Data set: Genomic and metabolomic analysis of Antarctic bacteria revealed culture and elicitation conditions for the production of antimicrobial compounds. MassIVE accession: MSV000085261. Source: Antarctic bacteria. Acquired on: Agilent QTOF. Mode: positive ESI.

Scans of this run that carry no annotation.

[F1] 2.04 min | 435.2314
83.007 | 2.3; 88.020 | 5.6; 114.089 | 7.4; 146.843 | 1.0; 159.075 | 6.0; 165.093 | 10.1; 172.065 | 6.5; 177.044 | 2.7; 189.098 | 3.3; 195.080 | 1.7; 210.925 | 3.3; 234.082 | 7.2; 256.086 | 7.5; 261.069 | 1.5; 267.110 | 15.4; 271.125 | 6.9; 303.121 | 6.1; 304.214 | 7.1; 317.131 | 2.3; 317.165 | 16.4; 318.142 | 2.0; 318.166 | 2.5; 347.177 | 3.5; 363.124 | 5.7; 391.254 | 2.5; 402.316 | 4.6; 417.260 | 5.9; 435.231 | 100.0

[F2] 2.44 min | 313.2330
294.982 | 100.0

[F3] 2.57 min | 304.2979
57.061 | 6.6; 58.057 | 29.2; 71.078 | 2.0; 73.053 | 2.5; 89.051 | 2.8; 91.045 | 100.0; 92.049 | 10.3; 97.091 | 7.5; 212.227 | 37.3; 213.232 | 9.3; 286.197 | 4.0

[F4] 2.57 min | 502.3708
73.060 | 4.9; 133.072 | 8.3; 133.896 | 3.1; 165.075 | 9.3; 178.103 | 7.5; 193.109 | 8.4; 209.102 | 10.9; 209.121 | 4.6; 221.128 | 3.7; 291.230 | 8.7; 325.943 | 2.2; 335.248 | 12.6; 336.252 | 2.3; 359.190 | 15.2; 361.201 | 13.3; 441.311 | 6.4; 468.327 | 5.6; 485.344 | 100.0; 485.475 | 4.2; 486.341 | 51.7; 487.339 | 13.4

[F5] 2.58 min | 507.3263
81.061 | 5.9; 95.041 | 5.2; 98.027 | 6.6; 111.031 | 6.7; 112.040 | 9.9; 113.047 | 6.6; 115.068 | 7.3; 127.024 | 2.2; 142.047 | 10.9; 143.054 | 0.9; 152.109 | 6.0; 155.053 | 2.3; 171.053 | 4.8; 186.078 | 4.2; 199.084 | 5.5; 243.103 | 5.0; 244.112 | 4.1; 259.117 | 0.6; 281.871 | 0.5; 287.130 | 1.7; 381.173 | 9.5; 381.197 | 3.8; 383.174 | 3.2; 421.206 | 2.1; 423.205 | 1.7; 504.344 | 2.0; 507.321 | 100.0

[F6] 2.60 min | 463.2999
156.068 | 100.0; 283.157 | 44.2; 423.109 | 67.2; 461.071 | 29.6

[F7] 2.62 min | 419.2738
57.062 | 54.3; 71.073 | 76.6; 85.091 | 27.7; 87.034 | 95.4; 89.048 | 74.5; 119.069 | 47.4; 127.065 | 32.6; 127.138 | 24.2; 133.073 | 100.0; 165.158 | 24.6; 239.133 | 96.1; 240.134 | 60.9; 247.098 | 24.4; 259.165 | 26.4; 271.288 | 11.8; 273.232 | 36.5; 285.018 | 14.2; 316.275 | 9.5; 364.269 | 18.8; 376.251 | 21.5; 377.305 | 14.5; 379.148 | 13.3; 404.302 | 15.9; 416.964 | 15.9

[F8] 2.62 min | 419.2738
57.059 | 9.8; 57.068 | 20.6; 71.076 | 21.3; 84.078 | 9.2; 85.092 | 26.8; 86.094 | 26.1; 89.049 | 100.0; 99.103 | 17.9; 112.040 | 7.7; 127.135 | 5.6; 128.096 | 12.9; 133.075 | 67.0; 147.071 | 23.5; 151.081 | 8.8; 177.096 | 4.1; 239.133 | 10.5; 251.030 | 6.4; 275.144 | 7.5; 288.079 | 7.2; 293.136 | 9.0; 313.000 | 12.1; 376.231 | 6.4

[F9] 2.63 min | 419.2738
55.045 | 10.5; 57.061 | 46.7; 71.077 | 47.9; 83.003 | 66.6; 87.030 | 100.0; 89.050 | 26.2; 91.040 | 10.1; 109.091 | 20.5; 112.038 | 13.6; 177.009 | 7.5; 199.082 | 5.0; 251.150 | 39.7; 262.829 | 3.3; 264.823 | 5.3; 275.158 | 23.4; 284.015 | 10.1; 376.236 | 9.6; 388.933 | 5.3

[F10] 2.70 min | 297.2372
57.034 | 8.3; 88.073 | 9.4; 165.125 | 5.4; 183.169 | 9.4; 237.143 | 5.2; 279.219 | 6.7; 282.272 | 7.9; 283.275 | 3.3; 297.241 | 100.0

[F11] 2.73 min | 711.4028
71.083 | 2.5; 219.171 | 1.6; 302.905 | 0.6; 611.330 | 1.5; 641.336 | 0.5; 699.036 | 1.5; 711.404 | 100.0

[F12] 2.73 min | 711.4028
90.976 | 3.0; 147.061 | 3.9; 219.175 | 2.4; 282.252 | 0.7; 435.676 | 0.9; 462.235 | 2.9; 475.259 | 1.7; 553.312 | 0.9; 559.514 | 1.2; 563.370 | 1.9; 644.413 | 1.1; 656.327 | 3.6; 663.450 | 0.6; 681.499 | 1.0; 696.431 | 0.8; 707.146 | 1.5; 707.450 | 0.8; 708.277 | 1.4; 708.627 | 1.3; 709.686 | 0.6; 711.406 | 100.0

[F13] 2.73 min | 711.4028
83.047 | 11.6; 109.025 | 7.9; 146.998 | 1.8; 158.091 | 3.8; 164.015 | 3.9; 251.159 | 5.1; 252.160 | 3.1; 293.096 | 3.4; 301.172 | 8.3; 307.281 | 4.2; 332.218 | 3.5; 334.200 | 1.2; 369.207 | 2.9; 379.243 | 2.5; 387.247 | 3.1; 403.199 | 2.0; 417.201 | 2.5; 433.206 | 1.9; 434.214 | 3.2; 449.280 | 1.4; 519.253 | 2.5; 532.264 | 3.5; 550.883 | 1.6; 571.458 | 4.7; 584.304 | 2.2; 598.274 | 1.3; 598.346 | 8.0; 609.371 | 3.4; 611.306 | 4.9; 613.341 | 0.9; 613.646 | 1.5; 655.338 | 8.1; 656.362 | 4.0; 656.992 | 1.0; 683.414 | 1.1; 711.412 | 100.0

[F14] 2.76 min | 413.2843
73.049 | 4.3; 119.081 | 10.2; 134.085 | 2.3; 151.855 | 0.8; 271.147 | 0.9; 272.153 | 1.7; 295.099 | 1.5; 326.956 | 1.8; 329.168 | 0.9; 396.426 | 1.2; 413.286 | 100.0

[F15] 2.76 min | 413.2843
67.077 | 3.6; 71.085 | 6.2; 73.025 | 6.8; 73.049 | 4.3; 95.083 | 3.6; 119.084 | 25.4; 131.047 | 6.3; 146.020 | 1.9; 171.009 | 5.0; 190.051 | 5.6; 249.260 | 7.8; 261.078 | 2.4; 293.200 | 3.3; 301.113 | 9.3; 308.292 | 6.0; 314.155 | 2.1; 326.974 | 2.4; 327.113 | 1.4; 331.217 | 3.8; 359.186 | 1.7; 385.277 | 5.2; 395.236 | 8.0; 396.246 | 1.5; 397.340 | 2.2; 397.376 | 1.9; 400.989 | 1.5; 411.362 | 2.3; 413.285 | 100.0

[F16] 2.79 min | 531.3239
97.029 | 6.1; 119.084 | 6.5; 150.096 | 3.5; 235.145 | 1.3; 252.208 | 3.1; 277.138 | 3.4; 359.330 | 2.5; 388.211 | 2.8; 513.447 | 1.9; 515.361 | 2.3; 516.429 | 1.9; 517.353 | 3.3; 529.102 | 1.5; 531.330 | 100.0

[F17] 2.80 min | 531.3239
62.006 | 4.0; 109.095 | 1.2; 117.091 | 2.5; 119.087 | 14.7; 133.060 | 7.2; 149.017 | 6.3; 211.202 | 12.2; 285.140 | 4.7; 305.103 | 0.8; 313.275 | 5.2; 314.113 | 7.1; 329.203 | 1.7; 349.279 | 4.1; 383.182 | 1.0; 424.339 | 2.3; 475.103 | 3.3; 487.301 | 3.8; 491.306 | 4.6; 495.316 | 3.7; 499.307 | 1.8; 500.322 | 3.2; 515.237 | 3.7; 515.376 | 4.3; 531.326 | 100.0

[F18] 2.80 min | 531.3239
69.066 | 25.7; 71.086 | 21.7; 91.057 | 19.5; 92.055 | 17.9; 103.059 | 8.5; 110.102 | 23.5; 111.039 | 10.0; 119.084 | 100.0; 120.091 | 40.7; 133.062 | 18.0; 134.071 | 13.5; 149.021 | 7.7; 155.106 | 14.0; 189.122 | 12.7; 204.087 | 8.1; 218.020 | 16.4; 255.069 | 23.8; 281.146 | 6.8; 315.248 | 11.0; 317.142 | 5.2; 348.316 | 8.7; 363.250 | 14.4; 376.175 | 12.7; 388.307 | 11.0; 391.337 | 18.7; 446.287 | 15.9; 449.277 | 9.8; 461.285 | 13.4; 471.325 | 5.2; 489.219 | 7.3; 492.206 | 23.0; 516.469 | 4.0; 517.232 | 5.7; 531.322 | 6.8

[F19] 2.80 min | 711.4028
64.981 | 4.1; 164.007 | 12.2; 259.165 | 3.9; 274.104 | 4.6; 311.301 | 1.7; 322.075 | 1.7; 353.078 | 2.9; 360.285 | 1.8; 390.426 | 1.8; 393.329 | 1.5; 413.204 | 1.7; 437.253 | 2.1; 497.032 | 1.8; 556.474 | 2.2; 587.205 | 1.4; 589.503 | 1.8; 589.891 | 3.2; 594.138 | 2.6; 628.304 | 2.8; 657.313 | 4.5; 667.428 | 1.4; 669.431 | 1.4; 676.581 | 1.7; 697.075 | 3.5; 698.247 | 2.5; 711.405 | 100.0

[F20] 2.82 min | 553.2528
242.279 | 1.3; 284.014 | 0.6; 328.984 | 1.4; 419.173 | 0.6; 425.314 | 1.1; 536.382 | 1.3; 553.257 | 100.0

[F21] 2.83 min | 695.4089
606.414 | 0.7; 695.414 | 100.0

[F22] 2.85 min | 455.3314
455.333 | 100.0

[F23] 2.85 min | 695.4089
274.326 | 1.7; 318.183 | 0.6; 531.896 | 1.3; 552.990 | 0.6; 604.414 | 1.0; 639.560 | 0.9; 691.166 | 0.8; 691.638 | 0.9; 691.997 | 0.7; 692.575 | 0.6; 695.413 | 100.0

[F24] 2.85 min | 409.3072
89.057 | 2.3; 105.069 | 3.6; 133.062 | 3.9; 135.076 | 6.0; 153.175 | 0.8; 227.139 | 3.9; 232.209 | 1.5; 243.155 | 1.6; 245.149 | 3.0; 246.157 | 0.7; 280.176 | 2.8; 285.186 | 4.2; 298.189 | 1.4; 321.219 | 0.6; 325.211 | 3.6; 326.226 | 2.8; 339.226 | 8.0; 368.112 | 1.9; 383.324 | 2.2; 391.290 | 10.0; 393.313 | 0.6; 409.307 | 100.0

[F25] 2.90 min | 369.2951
349.053 | 2.2; 369.296 | 100.0

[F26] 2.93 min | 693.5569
251.164 | 0.7; 298.131 | 0.7; 342.026 | 0.7; 361.659 | 0.7; 552.509 | 0.5; 638.870 | 0.7; 671.840 | 0.8; 675.439 | 0.7; 693.564 | 100.0

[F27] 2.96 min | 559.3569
87.041 | 12.4; 528.645 | 3.2; 559.361 | 100.0

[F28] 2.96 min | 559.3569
86.095 | 15.1; 229.087 | 14.4; 259.043 | 20.1; 391.193 | 12.3; 396.224 | 3.5; 471.424 | 9.6; 545.502 | 15.3; 559.364 | 100.0

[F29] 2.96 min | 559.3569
57.069 | 40.2; 81.067 | 100.0; 109.066 | 66.9; 133.069 | 33.2; 139.035 | 51.8; 163.095 | 57.3; 261.145 | 5.9; 281.295 | 29.5; 288.151 | 45.5; 306.162 | 21.4; 326.134 | 44.1; 457.268 | 46.1; 515.313 | 62.4

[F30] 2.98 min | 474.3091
362.190 | 13.0; 418.239 | 19.7; 474.306 | 100.0
